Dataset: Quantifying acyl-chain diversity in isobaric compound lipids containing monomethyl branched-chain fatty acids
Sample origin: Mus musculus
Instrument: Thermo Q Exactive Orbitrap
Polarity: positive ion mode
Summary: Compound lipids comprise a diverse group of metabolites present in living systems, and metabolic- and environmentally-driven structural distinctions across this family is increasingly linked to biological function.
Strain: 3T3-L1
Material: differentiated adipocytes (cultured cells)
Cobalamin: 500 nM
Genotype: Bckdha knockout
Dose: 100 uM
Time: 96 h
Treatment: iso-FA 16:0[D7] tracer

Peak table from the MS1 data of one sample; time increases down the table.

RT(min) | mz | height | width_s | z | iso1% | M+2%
29.70 | 857.8287 | 1.2e6 | 2 | 1 | 67 | 23
29.70 | 818.7233 | 1.2e6 | 2 | 1 | 54 | -
29.70 | 855.8138 | 1.0e6 | 2 | 1 | 58 | -
29.70 | 794.7225 | 9.9e5 | 2 | 1 | 56 | -
29.70 | 827.7822 | 9.7e5 | 2 | 1 | 61 | -
29.70 | 831.8119 | 8.5e5 | 2 | 1 | 51 | -
29.70 | 874.7855 | 8.5e5 | 2 | 1 | 64 | -
29.70 | 792.7072 | 7.1e5 | 2 | 1 | 49 | -
29.70 | 796.7378 | 5.5e5 | 2 | 1 | 48 | -
29.70 | 836.8412 | 4.3e5 | 2 | 1 | 51 | -
29.70 | 834.7541 | 4.1e5 | 2 | 1 | 57 | -
29.70 | 836.7691 | 4.1e5 | 2 | 1 | 61 | -
29.70 | 801.7663 | 3.9e5 | 2 | 1 | 59 | -
29.70 | 883.8455 | 3.9e5 | 2 | 1 | 65 | -
29.70 | 862.7854 | 3.4e5 | 2 | 1 | 60 | -
29.70 | 864.7998 | 3.4e5 | 2 | 1 | 44 | 23
29.70 | 838.8567 | 3.3e5 | 2 | - | - | -
29.70 | 902.8171 | 3.3e5 | 2 | 1 | 60 | -
29.70 | 904.8311 | 3.0e5 | 2 | 1 | 62 | -
29.73 | 936.8952 | 1.1e6 | 7 | 1 | 66 | 24
29.79 | 822.7537 | 1.8e6 | 2 | 1 | 52 | -
29.79 | 820.7384 | 1.4e6 | 2 | 1 | 59 | -
29.79 | 848.7696 | 1.4e6 | 2 | 1 | 58 | -
29.79 | 850.7845 | 1.3e6 | 2 | 1 | 55 | 25
29.79 | 824.7684 | 8.8e5 | 2 | 1 | 53 | -
29.79 | 829.7977 | 7.3e5 | 2 | 1 | 64 | -
29.79 | 846.7539 | 6.2e5 | 2 | 1 | 57 | -
29.79 | 876.8009 | 6.0e5 | 3 | - | - | -
29.79 | 794.7227 | 5.2e5 | 2 | 1 | 54 | -
29.79 | 818.7230 | 5.1e5 | 2 | 1 | 64 | -
29.79 | 827.7819 | 4.8e5 | 2 | 1 | 57 | -
29.79 | 831.8119 | 4.1e5 | 2 | 1 | 58 | 18
29.79 | 855.8133 | 4.0e5 | 2 | 1 | 66 | -
29.79 | 858.8327 | 3.2e5 | 2 | 1 | 48 | -
29.87 | 862.8580 | 1.8e6 | 8 | 1 | 59 | -
30.05 | 849.7733 | 6.2e5 | 2 | - | - | -
30.20 | 857.8283 | 3.1e6 | 2 | 1 | 58 | 22
30.20 | 846.7540 | 3.0e6 | 2 | 1 | 60 | -
30.20 | 876.8003 | 2.9e6 | 2 | 1 | 66 | -
30.20 | 818.7232 | 2.6e6 | 2 | 1 | 57 | -
30.20 | 827.7818 | 2.4e6 | 2 | 1 | 59 | -
30.20 | 794.7222 | 2.3e6 | 2 | 1 | 52 | -
30.20 | 831.8121 | 2.2e6 | 2 | 1 | 47 | 13
30.20 | 855.8137 | 2.1e6 | 2 | 1 | 67 | -
30.20 | 792.7073 | 1.7e6 | 2 | 1 | 48 | -
30.20 | 874.7853 | 1.7e6 | 2 | 1 | 69 | -
30.20 | 796.7372 | 1.3e6 | 2 | 1 | 50 | -
30.20 | 834.7537 | 9.4e5 | 2 | 1 | 57 | -
30.20 | 836.8409 | 8.8e5 | 2 | 1 | 65 | -
30.20 | 836.7695 | 8.8e5 | 2 | 1 | 63 | -
30.20 | 883.8442 | 8.7e5 | 2 | 1 | 72 | -
30.20 | 838.8557 | 8.6e5 | 2 | 1 | 51 | -
30.20 | 801.7667 | 8.5e5 | 2 | 1 | 55 | -
30.20 | 904.8306 | 7.7e5 | 2 | 1 | 63 | -
30.20 | 862.7851 | 7.6e5 | 2 | 1 | 67 | -
30.20 | 864.8000 | 6.8e5 | 2 | 1 | 59 | -
30.20 | 864.8724 | 6.3e5 | 2 | 1 | 51 | -
30.20 | 808.7381 | 6.1e5 | 2 | 1 | 50 | -
30.20 | 902.8163 | 5.8e5 | 2 | 1 | 88 | -
30.20 | 803.7812 | 5.7e5 | 3 | - | - | -
30.20 | 890.8157 | 5.4e5 | 2 | 1 | 62 | -
30.20 | 906.8462 | 5.4e5 | 2 | 1 | 57 | -
30.20 | 892.8308 | 5.3e5 | 2 | 1 | 60 | -
30.20 | 806.7228 | 4.9e5 | 2 | 1 | 45 | -
30.20 | 549.4877 | 4.9e5 | 2 | 1 | 49 | -
30.20 | 827.7105 | 4.7e5 | 2 | 1 | 54 | -
30.20 | 825.6943 | 4.5e5 | 3 | 1 | 53 | -
30.20 | 732.5528 | 4.4e5 | 2 | - | - | -
30.20 | 853.7250 | 4.2e5 | 2 | 1 | 56 | -
30.20 | 860.7699 | 4.0e5 | 2 | 1 | 71 | -
30.20 | 760.5846 | 3.9e5 | 4 | - | - | -
30.20 | 790.6913 | 3.8e5 | 3 | - | - | -
30.20 | 766.6912 | 3.8e5 | 3 | 1 | 59 | -
30.20 | 551.5030 | 3.7e5 | 2 | - | - | -
30.20 | 855.7439 | 3.6e5 | 2 | - | - | -
30.20 | 872.7688 | 3.5e5 | 3 | - | - | -
30.20 | 832.7392 | 3.4e5 | 3 | 1 | 57 | -
30.20 | 918.8470 | 3.3e5 | 3 | 1 | 61 | -
30.20 | 577.5190 | 3.3e5 | 2 | - | - | -
30.20 | 932.8633 | 2.9e5 | 3 | 1 | 63 | -
30.32 | 822.7535 | 2.2e6 | 1 | 1 | 53 | -
30.32 | 820.7383 | 1.8e6 | 3 | 1 | 56 | -
30.32 | 848.7695 | 1.6e6 | 3 | 1 | 61 | -
30.32 | 850.7848 | 1.5e6 | 1 | 1 | 51 | 29
30.32 | 829.7976 | 9.7e5 | 1 | 1 | 60 | -
30.32 | 846.7542 | 7.7e5 | 3 | 1 | 56 | -
30.32 | 876.8009 | 7.5e5 | 1 | - | - | -
30.32 | 857.8291 | 6.3e5 | 1 | 1 | 57 | -
30.32 | 818.7230 | 6.3e5 | 3 | 1 | 59 | -
30.32 | 827.7822 | 5.8e5 | 1 | 1 | 55 | -
30.32 | 794.7221 | 5.7e5 | 3 | 1 | 52 | -
30.32 | 855.8134 | 5.4e5 | 1 | 1 | 64 | -
30.32 | 831.8117 | 4.9e5 | 1 | 1 | 47 | 13
30.32 | 874.7853 | 4.3e5 | 3 | 1 | 70 | -
30.32 | 878.8150 | 4.1e5 | 1 | 1 | 47 | -
30.32 | 792.7068 | 3.9e5 | 4 | 1 | 45 | -
30.32 | 796.7373 | 3.2e5 | 3 | 1 | 55 | -
30.39 | 990.9421 | 3.8e5 | 9 | - | - | -
30.45 | 822.7532 | 2.8e6 | 1 | 1 | 57 | -
30.45 | 848.7691 | 2.2e6 | 1 | 1 | 60 | -
30.45 | 850.7844 | 2.1e6 | 1 | 1 | 60 | 21
30.45 | 820.7383 | 2.0e6 | 1 | 1 | 58 | -
30.45 | 824.7683 | 1.6e6 | 1 | 1 | 49 | 14
30.45 | 829.7973 | 1.1e6 | 1 | 1 | 58 | -
30.45 | 876.8004 | 1.0e6 | 1 | 1 | 58 | -
30.45 | 857.8285 | 9.5e5 | 1 | 1 | 54 | 23
30.45 | 846.7539 | 7.5e5 | 1 | 1 | 69 | -
30.45 | 818.7226 | 7.1e5 | 1 | 1 | 60 | -
30.45 | 831.8119 | 7.0e5 | 1 | 1 | 42 | -
30.45 | 855.8135 | 6.9e5 | 1 | 1 | 49 | -
30.45 | 827.7819 | 6.8e5 | 1 | 1 | 50 | -
30.45 | 794.7221 | 6.5e5 | 1 | 1 | 59 | -
30.45 | 878.8135 | 5.6e5 | 1 | 1 | 48 | 22
30.45 | 874.7851 | 5.3e5 | 1 | 1 | 68 | -
30.45 | 792.7071 | 4.1e5 | 1 | 1 | 54 | -
30.45 | 796.7365 | 4.1e5 | 1 | 1 | 53 | -
30.45 | 836.7691 | 3.5e5 | 1 | 1 | 51 | -
30.45 | 834.7532 | 3.2e5 | 1 | 1 | 55 | -
30.45 | 883.8443 | 3.1e5 | 2 | 1 | 68 | -
30.66 | 964.9263 | 3.4e5 | 8 | 1 | 63 | 26
30.73 | 822.7534 | 1.5e6 | 3 | - | - | -
30.73 | 820.7385 | 1.3e6 | 1 | 1 | 53 | -
30.73 | 848.7694 | 1.2e6 | 3 | 1 | 61 | -
30.73 | 850.7843 | 1.0e6 | 3 | - | - | -
30.73 | 829.7975 | 6.7e5 | 3 | 1 | 54 | -
30.73 | 846.7539 | 5.1e5 | 3 | 1 | 66 | -
30.73 | 857.8282 | 4.6e5 | 3 | 1 | 49 | -
30.73 | 794.7222 | 4.0e5 | 3 | 1 | 58 | -
30.73 | 827.7821 | 4.0e5 | 3 | 1 | 57 | -
30.73 | 825.7720 | 3.6e5 | 1 | - | - | -
30.73 | 855.8133 | 3.5e5 | 3 | 1 | 64 | -
30.73 | 877.8036 | 3.3e5 | 3 | 1 | 75 | -
30.73 | 792.7071 | 2.9e5 | 2 | 1 | 52 | -
30.83 | 850.7844 | 1.2e6 | 4 | - | - | -
30.83 | 823.7576 | 9.1e5 | 4 | - | - | -
30.83 | 824.7682 | 7.9e5 | 4 | - | - | -
30.83 | 849.7730 | 7.8e5 | 4 | - | - | -
30.83 | 876.8006 | 5.7e5 | 4 | - | - | -
30.83 | 857.8286 | 5.7e5 | 4 | - | - | -
30.83 | 855.8132 | 4.2e5 | 4 | - | - | -
30.83 | 831.8116 | 3.5e5 | 4 | 1 | 56 | -
30.83 | 874.7850 | 3.4e5 | 4 | - | - | -
30.83 | 878.8146 | 3.2e5 | 4 | 1 | 53 | -
30.89 | 890.8890 | 4.4e5 | 9 | 1 | 64 | -
30.92 | 822.7533 | 1.6e6 | 2 | 1 | 51 | -
30.92 | 848.7694 | 1.3e6 | 2 | 1 | 54 | -
30.92 | 820.7381 | 1.2e6 | 5 | - | - | -
30.92 | 850.7843 | 1.0e6 | 3 | 1 | 61 | -
30.92 | 829.7972 | 6.9e5 | 2 | - | - | -
30.92 | 857.8287 | 5.1e5 | 2 | 1 | 64 | -
30.92 | 818.7227 | 4.3e5 | 3 | 1 | 65 | -
30.92 | 825.7724 | 4.0e5 | 3 | - | - | -
30.92 | 794.7220 | 3.8e5 | 5 | - | - | -
30.92 | 827.7818 | 3.7e5 | 3 | 1 | 61 | -
30.92 | 831.8108 | 3.4e5 | 2 | 1 | 49 | -
30.92 | 855.8133 | 3.4e5 | 2 | 1 | 83 | -
30.92 | 874.7855 | 3.4e5 | 3 | 1 | 54 | -
30.92 | 877.8032 | 3.4e5 | 2 | - | - | -
30.92 | 847.7573 | 3.3e5 | 2 | - | - | -
30.92 | 792.7069 | 3.1e5 | 2 | 1 | 52 | -
30.96 | 822.7535 | 1.7e6 | 1 | 1 | 51 | -
30.96 | 848.7694 | 1.4e6 | 1 | 1 | 51 | -
30.96 | 850.7847 | 1.2e6 | 1 | 1 | 52 | 23
30.96 | 824.7682 | 9.2e5 | 1 | 1 | 57 | 15
30.96 | 876.8007 | 6.0e5 | 1 | 1 | 57 | -
30.96 | 857.8284 | 5.3e5 | 1 | 1 | 57 | -
30.96 | 794.7220 | 4.3e5 | 1 | 1 | 59 | -
30.96 | 830.8011 | 4.1e5 | 1 | - | - | -
30.96 | 831.8107 | 3.9e5 | 1 | 1 | 56 | 17
30.96 | 827.7824 | 3.9e5 | 1 | - | - | -
30.96 | 878.8137 | 3.6e5 | 1 | 1 | 49 | -
30.96 | 855.8140 | 3.3e5 | 1 | 1 | 84 | -
31.17 | 849.7732 | 4.8e5 | 3 | - | - | -
31.51 | 822.7538 | 1.4e6 | 2 | 1 | 51 | -
31.51 | 848.7697 | 1.1e6 | 2 | 1 | 53 | -
31.51 | 820.7385 | 1.1e6 | 2 | 1 | 58 | -
31.51 | 850.7847 | 9.4e5 | 2 | 1 | 49 | 24
31.51 | 829.7979 | 6.3e5 | 2 | 1 | 51 | -
31.51 | 824.7685 | 6.1e5 | 3 | 1 | 58 | 17
31.51 | 857.8285 | 4.3e5 | 2 | 1 | 51 | 24
31.51 | 846.7541 | 4.3e5 | 3 | 1 | 53 | -
31.51 | 818.7232 | 4.1e5 | 2 | 1 | 55 | -
31.51 | 876.8007 | 4.0e5 | 3 | 1 | 66 | -
31.51 | 794.7230 | 3.6e5 | 2 | 1 | 58 | -
31.51 | 827.7820 | 3.4e5 | 2 | 1 | 68 | -
31.51 | 855.8142 | 3.0e5 | 2 | 1 | 77 | -
31.51 | 874.7859 | 3.0e5 | 2 | 1 | 59 | -
31.74 | 850.7842 | 8.0e5 | 1 | 1 | 48 | 23
31.74 | 824.7682 | 5.5e5 | 1 | 1 | 47 | 15
31.74 | 876.8003 | 3.9e5 | 1 | - | - | -
31.74 | 857.8287 | 3.3e5 | 1 | 1 | 62 | -
31.81 | 822.7536 | 1.0e6 | 1 | 1 | 53 | -
31.81 | 829.7971 | 4.9e5 | 1 | 1 | 44 | -
31.81 | 849.7728 | 4.7e5 | 2 | - | - | -
31.81 | 818.7228 | 2.9e5 | 3 | 1 | 67 | -
31.92 | 822.7538 | 1.1e6 | 1 | 1 | 52 | -
31.92 | 820.7385 | 9.4e5 | 1 | - | - | -
31.92 | 848.7698 | 8.9e5 | 1 | - | - | -
31.92 | 824.7687 | 5.8e5 | 1 | - | - | -
31.92 | 846.7542 | 4.0e5 | 1 | 1 | 56 | -
31.92 | 851.7890 | 4.0e5 | 1 | 1 | 52 | -
31.92 | 857.8286 | 3.5e5 | 1 | 1 | 59 | 27
31.92 | 818.7230 | 3.1e5 | 2 | 1 | 64 | -
31.92 | 794.7225 | 3.1e5 | 2 | 1 | 52 | -
